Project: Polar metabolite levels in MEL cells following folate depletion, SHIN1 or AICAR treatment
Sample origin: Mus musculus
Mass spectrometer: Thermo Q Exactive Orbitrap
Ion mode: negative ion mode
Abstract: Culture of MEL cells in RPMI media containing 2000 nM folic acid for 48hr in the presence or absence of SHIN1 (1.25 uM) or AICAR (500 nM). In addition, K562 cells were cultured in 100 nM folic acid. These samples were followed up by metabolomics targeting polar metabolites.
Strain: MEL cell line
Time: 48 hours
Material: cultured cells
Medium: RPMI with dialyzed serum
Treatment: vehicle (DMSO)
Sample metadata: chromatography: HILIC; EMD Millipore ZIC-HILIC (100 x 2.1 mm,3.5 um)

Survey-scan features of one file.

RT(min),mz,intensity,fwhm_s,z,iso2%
7.77,230.078,2.0e5,9,-,-
7.77,255.233,1.7e5,27,-,-
7.77,218.945,1.6e5,18,-,-
7.81,219.023,7.9e5,9,-,-
7.81,240.014,4.7e5,16,-,-
7.81,297.009,3.7e5,25,-,-
7.81,193.046,3.1e5,14,-,-
7.81,130.087,1.5e5,48,-,-
7.85,353.092,5.1e5,37,-,-
7.85,291.035,3.7e5,18,-,-
7.85,388.052,3.6e5,14,-,-
7.85,328.078,3.4e5,21,-,-
7.85,393.078,1.9e5,16,-,-
7.85,354.013,1.3e5,11,-,-
7.85,186.040,1.0e5,16,-,-
7.85,154.014,8.1e4,11,-,-
7.89,319.046,9.1e5,25,-,-
7.89,208.993,5.2e5,27,-,-
7.89,255.062,2.9e5,14,-,-
7.89,306.035,1.7e5,9,-,-
7.89,440.068,1.7e5,9,-,-
7.89,219.015,1.6e5,21,-,-
7.89,207.996,1.4e5,11,-,-
7.89,421.054,1.2e5,9,-,-
7.89,304.980,1.0e5,14,-,-
7.92,216.051,4.0e5,23,-,-
7.92,294.083,3.9e5,16,-,-
7.92,127.040,3.9e5,14,-,-
7.92,346.046,3.4e5,11,-,-
7.92,259.026,3.1e5,21,-,-
7.92,76.970,3.1e5,52,-,-
7.92,425.057,2.9e5,11,-,-
7.92,247.026,2.6e5,21,-,-
7.92,290.032,2.4e5,16,-,-
7.92,286.970,2.0e5,11,-,-
7.92,145.050,1.9e5,14,-,-
7.92,104.035,1.9e5,30,-,-
7.92,141.019,1.6e5,25,-,-
7.92,113.024,1.6e5,14,-,-
7.92,276.072,1.5e5,18,-,-
